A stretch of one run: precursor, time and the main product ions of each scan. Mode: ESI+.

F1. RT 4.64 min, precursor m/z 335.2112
++++ (60-100%): 173.112,271.193,255.197. +++ (25-60%): 199.129,121.075,175.128,145.078,185.113,161.111,147.094.

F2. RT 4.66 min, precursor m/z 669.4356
++++ (60-100%): 335.210. ++ (5-25%): 336.214,357.195,337.222,333.193. + (0-5%): 301.205,358.199,331.177,332.183,375.207.

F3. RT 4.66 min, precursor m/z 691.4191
++++ (60-100%): 357.196. ++ (5-25%): 358.199,375.207,359.210. + (0-5%): 373.227,355.182,376.210.

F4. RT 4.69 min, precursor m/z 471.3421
++++ (60-100%): 201.146. +++ (25-60%): 189.145,175.129,159.096,187.129,133.076,145.078,205.142,119.060,147.094.

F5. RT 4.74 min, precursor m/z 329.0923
++++ (60-100%): 314.067,329.092. +++ (25-60%): 313.061,285.064,296.057. ++ (5-25%): 315.071,316.047,299.044,297.061,284.057.

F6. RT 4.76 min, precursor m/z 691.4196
++++ (60-100%): 357.195. ++ (5-25%): 358.199,329.199,375.207. + (0-5%): 359.206,330.202,355.179,376.210,339.185,374.225.

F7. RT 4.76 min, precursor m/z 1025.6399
++++ (60-100%): 357.195. ++ (5-25%): 358.199,375.207,691.420,329.199. + (0-5%): 339.185,692.424,376.210,359.202.

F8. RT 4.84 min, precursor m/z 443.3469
++++ (60-100%): 399.318,175.092. +++ (25-60%): 133.077,443.345,109.074,287.189,285.171,269.177,159.095,107.058.

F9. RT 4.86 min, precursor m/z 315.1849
++++ (60-100%): 187.093. ++ (5-25%): 213.110,199.094,315.185,188.096,171.060,227.127,149.074,209.115,131.061.

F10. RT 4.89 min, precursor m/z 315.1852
++++ (60-100%): 187.093. ++ (5-25%): 199.094,213.111,171.060,188.096,315.185,147.058,145.042,227.127,157.043.

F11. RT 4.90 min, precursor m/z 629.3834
++++ (60-100%): 315.185. ++ (5-25%): 187.093,316.188,317.197,269.178. + (0-5%): 188.095,270.181.

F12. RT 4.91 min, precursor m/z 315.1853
++++ (60-100%): 187.093. ++ (5-25%): 213.111,199.094,171.060,188.096,315.186,147.058,145.042,227.127,157.043.

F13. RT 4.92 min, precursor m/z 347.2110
++++ (60-100%): 347.211. ++ (5-25%): 105.042,345.195,145.078,133.077,125.070,147.094,135.094,149.073,107.058.

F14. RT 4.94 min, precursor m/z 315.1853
++++ (60-100%): 187.093. ++ (5-25%): 271.193,109.074,213.110,199.094,171.060,188.097,147.058,315.184,157.043.

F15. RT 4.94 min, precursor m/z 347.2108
++++ (60-100%): 347.210. ++ (5-25%): 133.077,147.093,119.060,173.111,243.197,107.058,345.230,105.045,137.071.

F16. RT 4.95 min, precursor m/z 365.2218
++++ (60-100%): 221.099. ++ (5-25%): 365.221,145.078,222.100,253.184,107.057,236.127,219.117,121.073,277.124.

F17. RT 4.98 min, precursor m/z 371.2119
++++ (60-100%): 371.212. ++ (5-25%): 253.181,155.064. + (0-5%): 197.114,254.184,169.081,211.131,212.135,159.060,147.096.

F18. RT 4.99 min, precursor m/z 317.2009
++++ (60-100%): 149.074. +++ (25-60%): 271.193,109.074. ++ (5-25%): 317.201,133.077,187.093,147.058,173.076,189.108,269.177.

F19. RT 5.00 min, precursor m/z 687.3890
++++ (60-100%): 357.195,355.179. +++ (25-60%): 301.205. ++ (5-25%): 358.199,356.183,321.173,329.163,302.208,341.200,337.169.

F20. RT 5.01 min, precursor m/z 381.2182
++++ (60-100%): 221.098. ++ (5-25%): 323.188,341.205,379.238,339.189,379.188,237.097,159.098,347.210,342.205.

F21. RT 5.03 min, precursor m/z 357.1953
++++ (60-100%): 329.162,357.194. +++ (25-60%): 253.181,312.222,191.085,197.114. ++ (5-25%): 204.121,270.208,211.132,330.166.

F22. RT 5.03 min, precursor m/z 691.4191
++++ (60-100%): 357.195. ++ (5-25%): 358.199,355.180,329.163. + (0-5%): 356.183,191.086,359.202,321.173,375.207,330.166.

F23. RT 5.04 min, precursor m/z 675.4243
++++ (60-100%): 357.195,341.200. +++ (25-60%): 323.188,339.184. ++ (5-25%): 358.199,342.203,329.163,355.180,324.192,340.187.

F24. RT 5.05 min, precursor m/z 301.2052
++++ (60-100%): 147.094,123.091,133.077. +++ (25-60%): 109.074,241.180,199.130,301.205,255.197,145.078,105.042.

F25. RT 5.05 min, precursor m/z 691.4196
++++ (60-100%): 357.195. ++ (5-25%): 358.199,329.163. + (0-5%): 355.180,301.205,191.085,302.208,359.202,375.206,330.166.

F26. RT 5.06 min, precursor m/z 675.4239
++++ (60-100%): 357.195,341.200. +++ (25-60%): 323.188. ++ (5-25%): 358.199,339.184,342.203,329.163,324.192,307.216. + (0-5%): 301.206.

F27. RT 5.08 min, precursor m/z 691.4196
++++ (60-100%): 357.195. ++ (5-25%): 358.199,329.163,301.206. + (0-5%): 302.208,191.086,359.202,375.207,330.167.

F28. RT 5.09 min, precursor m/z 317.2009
++++ (60-100%): 243.196,271.193. +++ (25-60%): 253.181,159.095,145.077,147.094,161.111,149.074,189.109,107.058.

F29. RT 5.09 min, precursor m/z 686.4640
++++ (60-100%): 349.227,301.205. +++ (25-60%): 357.195. ++ (5-25%): 350.232,302.209,272.200,318.209,347.212,329.163,335.209.

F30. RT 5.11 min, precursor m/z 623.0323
++++ (60-100%): 623.032,540.004. +++ (25-60%): 477.985,558.015. ++ (5-25%): 393.964,475.990,455.983,415.966,413.971,541.005.

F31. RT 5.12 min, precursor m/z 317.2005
++++ (60-100%): 159.094,173.113. +++ (25-60%): 243.195,271.191,253.181,145.079,215.162,197.114,147.094,107.058.

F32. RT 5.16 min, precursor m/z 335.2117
++++ (60-100%): 243.196. +++ (25-60%): 133.077,253.180,151.089,271.192,147.095,173.111,107.058,159.096. ++ (5-25%): 197.114.

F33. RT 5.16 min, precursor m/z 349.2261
++++ (60-100%): 349.226. ++ (5-25%): 195.082,253.181,165.070,203.127,163.092,93.040,133.074,121.076,159.096.

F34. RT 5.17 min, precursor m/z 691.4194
++++ (60-100%): 357.195. +++ (25-60%): 358.199. ++ (5-25%): 339.184,340.190. + (0-5%): 359.201,349.227,322.175,321.172,323.188,341.196.

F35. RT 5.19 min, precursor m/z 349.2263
++++ (60-100%): 349.227. ++ (5-25%): 195.084,253.179,133.078,159.094,131.061,199.130. + (0-5%): 147.093,185.114,241.180.

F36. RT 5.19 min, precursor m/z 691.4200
++++ (60-100%): 357.196. ++ (5-25%): 358.198,339.184,340.189,349.229,359.205. + (0-5%): 691.416,365.129,689.407,323.192.

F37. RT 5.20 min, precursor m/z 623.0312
++++ (60-100%): 623.033,540.004. +++ (25-60%): 477.986,558.015. ++ (5-25%): 393.965,475.990,455.983,415.966,413.972,331.945.

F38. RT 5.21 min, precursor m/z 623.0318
++++ (60-100%): 623.032,540.005. +++ (25-60%): 477.986,558.016. ++ (5-25%): 393.964,475.990,455.983,415.967,413.970,541.005.

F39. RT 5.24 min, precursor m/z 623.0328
++++ (60-100%): 623.032,540.003. +++ (25-60%): 477.986. ++ (5-25%): 558.014,475.989,393.964,455.984,413.971,415.967,541.008.

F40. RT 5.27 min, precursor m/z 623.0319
++++ (60-100%): 623.032,540.004. +++ (25-60%): 477.986,558.015. ++ (5-25%): 393.964,475.991,455.984,413.970,415.966,541.007.

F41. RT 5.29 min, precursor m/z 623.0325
++++ (60-100%): 623.031,540.004. +++ (25-60%): 477.986,558.015. ++ (5-25%): 475.990,393.964,455.983,413.971,415.966,331.944.

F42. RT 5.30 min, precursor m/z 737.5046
++++ (60-100%): 737.505. + (0-5%): 184.052,357.193,373.232.

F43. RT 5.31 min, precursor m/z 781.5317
++++ (60-100%): 781.532. + (0-5%): 184.053,779.450,357.193,133.061,191.089,379.180,353.204,288.043,778.515.

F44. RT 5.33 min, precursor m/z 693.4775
++++ (60-100%): 693.477. ++ (5-25%): 691.419. + (0-5%): 373.192,357.198,184.053,365.224,315.147,690.407,375.207,359.211.

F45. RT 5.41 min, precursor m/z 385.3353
++++ (60-100%): 310.300,268.286. +++ (25-60%): 292.288,385.336,311.299. ++ (5-25%): 269.291,103.023,95.056,109.074,293.270.

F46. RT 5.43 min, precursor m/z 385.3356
++++ (60-100%): 268.287,310.300. +++ (25-60%): 292.288,311.299,385.337. ++ (5-25%): 269.291,109.073,95.056,97.036,97.072.

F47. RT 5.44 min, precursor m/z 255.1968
++++ (60-100%): 173.112,131.061. +++ (25-60%): 185.113,143.062. ++ (5-25%): 174.116,129.045,128.038,132.064,117.043,186.117.

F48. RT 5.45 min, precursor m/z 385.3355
++++ (60-100%): 268.287. +++ (25-60%): 310.300,292.288. ++ (5-25%): 269.290,311.297,385.336,97.036,83.054,97.073,103.022.

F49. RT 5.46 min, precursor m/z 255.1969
++++ (60-100%): 173.112,131.061. +++ (25-60%): 185.113,143.062. ++ (5-25%): 174.115,129.045,186.117,128.037,132.064,117.044.

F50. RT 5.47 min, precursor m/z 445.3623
++++ (60-100%): 427.352,287.189. +++ (25-60%): 191.088,445.363,409.342,428.355,175.092,269.177. ++ (5-25%): 173.076,149.110.

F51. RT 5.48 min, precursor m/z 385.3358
++++ (60-100%): 268.287. +++ (25-60%): 310.299,292.288. ++ (5-25%): 311.298,385.336,269.290,97.036,103.022,95.056,97.072.

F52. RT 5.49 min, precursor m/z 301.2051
++++ (60-100%): 133.077. +++ (25-60%): 159.095,173.112,131.061. ++ (5-25%): 117.043,185.113,143.062,147.094,134.080,109.074.

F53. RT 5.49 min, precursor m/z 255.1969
++++ (60-100%): 173.112,131.061,185.113. +++ (25-60%): 143.062. ++ (5-25%): 129.045,128.037,174.116,132.065,186.117,117.044.

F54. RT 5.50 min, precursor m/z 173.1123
++++ (60-100%): 131.061. +++ (25-60%): 91.024. ++ (5-25%): 116.036,129.046,143.062,173.115,128.036,132.064,157.080. + (0-5%): 115.027.

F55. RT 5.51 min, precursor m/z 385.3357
++++ (60-100%): 268.287. +++ (25-60%): 310.300,292.289. ++ (5-25%): 311.298,385.335,269.290,109.073,97.036,96.052,149.110.

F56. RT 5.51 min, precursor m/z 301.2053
++++ (60-100%): 133.077. +++ (25-60%): 131.061,173.111,159.095. ++ (5-25%): 117.043,143.062,185.113,134.080,145.078,109.074.

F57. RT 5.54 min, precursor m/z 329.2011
++++ (60-100%): 187.092. ++ (5-25%): 213.110,171.061,227.125,269.176,199.092,188.095,109.074,149.076,214.111.

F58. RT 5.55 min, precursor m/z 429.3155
++++ (60-100%): 429.313. ++ (5-25%): 147.094,131.059,135.091,257.175. + (0-5%): 427.333,121.074,161.109,159.095,199.093.

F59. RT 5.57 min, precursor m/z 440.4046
++++ (60-100%): 340.312,283.251. +++ (25-60%): 440.404. ++ (5-25%): 341.315,102.063,284.255,300.278,175.093,159.095,147.094.

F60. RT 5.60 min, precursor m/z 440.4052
++++ (60-100%): 340.311,283.251. +++ (25-60%): 440.404. ++ (5-25%): 341.318,109.075,300.281,284.255,201.147,175.093,147.094.

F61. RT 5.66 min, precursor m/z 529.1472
++++ (60-100%): 529.146,457.125,485.120. +++ (25-60%): 413.098,486.123. ++ (5-25%): 458.126,414.098,441.088,439.110,527.329.

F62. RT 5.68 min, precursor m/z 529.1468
++++ (60-100%): 529.147,457.124,485.120. +++ (25-60%): 413.098,486.124,458.130. ++ (5-25%): 441.093,414.098,467.103,527.331.

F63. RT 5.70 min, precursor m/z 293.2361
++++ (60-100%): 95.056. +++ (25-60%): 81.039,109.074,107.058. ++ (5-25%): 131.062,121.075,67.022,93.041,119.060,79.022.

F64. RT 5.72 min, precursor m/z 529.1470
++++ (60-100%): 485.121,457.124,529.148. +++ (25-60%): 413.097,486.126. ++ (5-25%): 458.128,414.103,467.104,439.116,527.331.

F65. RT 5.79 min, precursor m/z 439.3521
++++ (60-100%): 203.162,189.144,191.161. +++ (25-60%): 109.073,201.146,163.127,147.093,204.166,121.075,135.092.

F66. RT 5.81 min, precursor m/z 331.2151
++++ (60-100%): 331.215. ++ (5-25%): 269.174,119.059,131.059,133.077,109.071,241.182,197.111,245.136. + (0-5%): 147.094.

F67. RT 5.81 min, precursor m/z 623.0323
++++ (60-100%): 623.032,540.004. +++ (25-60%): 477.986,558.015. ++ (5-25%): 393.965,475.990,455.982,415.967,413.971,331.944.

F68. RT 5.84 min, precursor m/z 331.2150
++++ (60-100%): 331.213. ++ (5-25%): 147.093,203.086,269.176,147.059,173.112,185.110,223.134,145.077,202.111.

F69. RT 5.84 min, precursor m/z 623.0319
++++ (60-100%): 623.031,540.004. +++ (25-60%): 477.986,558.014. ++ (5-25%): 475.989,393.964,455.982,413.971,415.966,541.005.

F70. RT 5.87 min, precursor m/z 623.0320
++++ (60-100%): 623.032,540.003. +++ (25-60%): 477.985,558.015. ++ (5-25%): 393.964,475.990,455.982,413.971,415.966,331.944.

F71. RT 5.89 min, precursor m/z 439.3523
++++ (60-100%): 203.161,191.161. +++ (25-60%): 189.144,205.177. ++ (5-25%): 135.092,121.075,204.165,147.094,161.111,95.056.

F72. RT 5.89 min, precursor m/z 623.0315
++++ (60-100%): 623.032,540.004. +++ (25-60%): 477.985. ++ (5-25%): 558.015,475.989,393.964,455.981,415.966,413.972,541.007.

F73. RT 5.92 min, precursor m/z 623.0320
++++ (60-100%): 623.032,540.003. +++ (25-60%): 477.984,558.015. ++ (5-25%): 475.990,393.964,455.983,413.970,415.966,331.944.

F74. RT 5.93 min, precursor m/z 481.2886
++++ (60-100%): 481.288. +++ (25-60%): 355.216. ++ (5-25%): 356.219. + (0-5%): 373.227,479.318,357.222.

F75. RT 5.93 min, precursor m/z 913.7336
++++ (60-100%): 439.351,411.356,191.160. +++ (25-60%): 481.292,203.162,412.358,249.172,440.355. ++ (5-25%): 205.176,163.127.

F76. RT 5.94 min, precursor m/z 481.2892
++++ (60-100%): 481.290. +++ (25-60%): 355.217. ++ (5-25%): 356.220. + (0-5%): 373.227,357.216,479.318.

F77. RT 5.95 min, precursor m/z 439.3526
++++ (60-100%): 203.162,191.161. +++ (25-60%): 189.145,205.177. ++ (5-25%): 149.109,121.075,147.094,135.093,133.076,119.059.

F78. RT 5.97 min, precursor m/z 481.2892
++++ (60-100%): 481.289. +++ (25-60%): 355.216. ++ (5-25%): 356.220. + (0-5%): 373.228,479.339,357.220.

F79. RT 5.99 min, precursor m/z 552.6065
++++ (60-100%): 552.606. +++ (25-60%): 296.320. ++ (5-25%): 297.324,534.595. + (0-5%): 300.318,550.626,340.314,535.600,550.586,324.351.

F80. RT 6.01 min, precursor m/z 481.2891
++++ (60-100%): 481.290. +++ (25-60%): 355.216. ++ (5-25%): 356.223,479.311,168.047. + (0-5%): 478.336,357.228,373.224,189.144,140.047.

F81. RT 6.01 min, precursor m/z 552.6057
++++ (60-100%): 552.606. +++ (25-60%): 296.320. ++ (5-25%): 297.324,534.597,300.315. + (0-5%): 535.596,550.623,282.305,340.310,268.286.

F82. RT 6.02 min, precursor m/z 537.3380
++++ (60-100%): 417.293,537.337. +++ (25-60%): 477.314,418.295,357.267. ++ (5-25%): 478.319,335.284,256.251. + (0-5%): 121.075,535.333.

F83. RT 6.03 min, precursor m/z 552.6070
++++ (60-100%): 552.606. +++ (25-60%): 296.320. ++ (5-25%): 297.323,534.595. + (0-5%): 300.315,550.626,535.596,282.303,550.584,283.250.

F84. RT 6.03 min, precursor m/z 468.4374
++++ (60-100%): 368.344. +++ (25-60%): 311.284,468.436,369.348. ++ (5-25%): 102.064,328.310,312.286. + (0-5%): 85.035,465.332,123.093.

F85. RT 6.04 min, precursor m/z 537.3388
++++ (60-100%): 537.337,417.292. +++ (25-60%): 477.314. ++ (5-25%): 418.294,478.318,357.265,335.283,256.249,419.302,535.346.

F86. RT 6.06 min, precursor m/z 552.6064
++++ (60-100%): 552.606. +++ (25-60%): 296.320. ++ (5-25%): 297.323,534.595,300.315. + (0-5%): 535.598,282.304,550.630,268.286,298.325.

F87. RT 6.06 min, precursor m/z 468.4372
++++ (60-100%): 368.346,311.284. +++ (25-60%): 468.438,369.348. ++ (5-25%): 312.286,328.312,102.064. + (0-5%): 370.355,329.314,313.294.

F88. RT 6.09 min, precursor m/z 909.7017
++++ (60-100%): 409.341. +++ (25-60%): 455.348,437.336,203.162,205.141,410.344. ++ (5-25%): 438.339,456.350,249.170,177.144.

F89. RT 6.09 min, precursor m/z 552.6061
++++ (60-100%): 552.606. +++ (25-60%): 296.321. ++ (5-25%): 534.595,297.323,300.317. + (0-5%): 535.600,550.630,550.595,455.314,282.307.

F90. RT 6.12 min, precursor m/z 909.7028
++++ (60-100%): 409.339. +++ (25-60%): 437.337,455.347,203.162,205.141,410.343. ++ (5-25%): 438.339,456.351,249.170,177.143.

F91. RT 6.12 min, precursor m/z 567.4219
++++ (60-100%): 567.421. +++ (25-60%): 368.344. ++ (5-25%): 311.284,564.641,369.351,123.093. + (0-5%): 102.063,565.644,312.287,267.253.

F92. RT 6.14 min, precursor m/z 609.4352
++++ (60-100%): 393.344,411.357. +++ (25-60%): 394.348,412.360. ++ (5-25%): 159.096,607.254,383.360,175.091,157.079,173.113.

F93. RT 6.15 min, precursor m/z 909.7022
++++ (60-100%): 409.340. +++ (25-60%): 205.140,203.161,455.348,437.335. ++ (5-25%): 410.345,456.352,438.339,207.156,189.146.

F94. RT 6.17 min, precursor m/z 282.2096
++++ (60-100%): 282.209,134.072. ++ (5-25%): 211.118,210.111,135.075. + (0-5%): 212.122,170.076,106.038.

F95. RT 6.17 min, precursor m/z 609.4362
++++ (60-100%): 411.355,393.345. +++ (25-60%): 394.349,412.360. ++ (5-25%): 383.358,159.095,607.251,429.368,157.079,173.111.

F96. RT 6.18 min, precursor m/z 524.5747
++++ (60-100%): 524.575,522.595. +++ (25-60%): 296.320,268.287. ++ (5-25%): 297.325,506.564,269.290. + (0-5%): 507.567,272.281,298.329.

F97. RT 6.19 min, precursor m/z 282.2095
++++ (60-100%): 282.209,134.072. ++ (5-25%): 211.117,210.110,135.076. + (0-5%): 212.122,170.074.

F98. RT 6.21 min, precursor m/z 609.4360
++++ (60-100%): 607.253,411.357,393.344. +++ (25-60%): 609.432. ++ (5-25%): 412.359,394.350,159.096,253.179,547.231,95.057.

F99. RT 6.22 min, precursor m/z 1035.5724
++++ (60-100%): 1035.569. +++ (25-60%): 1002.575,1003.576,969.570. ++ (5-25%): 970.580,593.276,259.155,1004.580,694.370,561.266.

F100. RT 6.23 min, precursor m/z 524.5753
++++ (60-100%): 524.574,522.595. +++ (25-60%): 296.320,268.287. ++ (5-25%): 506.563,269.292,297.323. + (0-5%): 272.283,300.312,507.566.

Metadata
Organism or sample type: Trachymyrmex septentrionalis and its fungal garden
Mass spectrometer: impact HD
Sample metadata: extract: dichloromethane:methanol 2:1; material: fungus garden; latitude and longitude as deposited: 34.59 N, 78.45 W
Study: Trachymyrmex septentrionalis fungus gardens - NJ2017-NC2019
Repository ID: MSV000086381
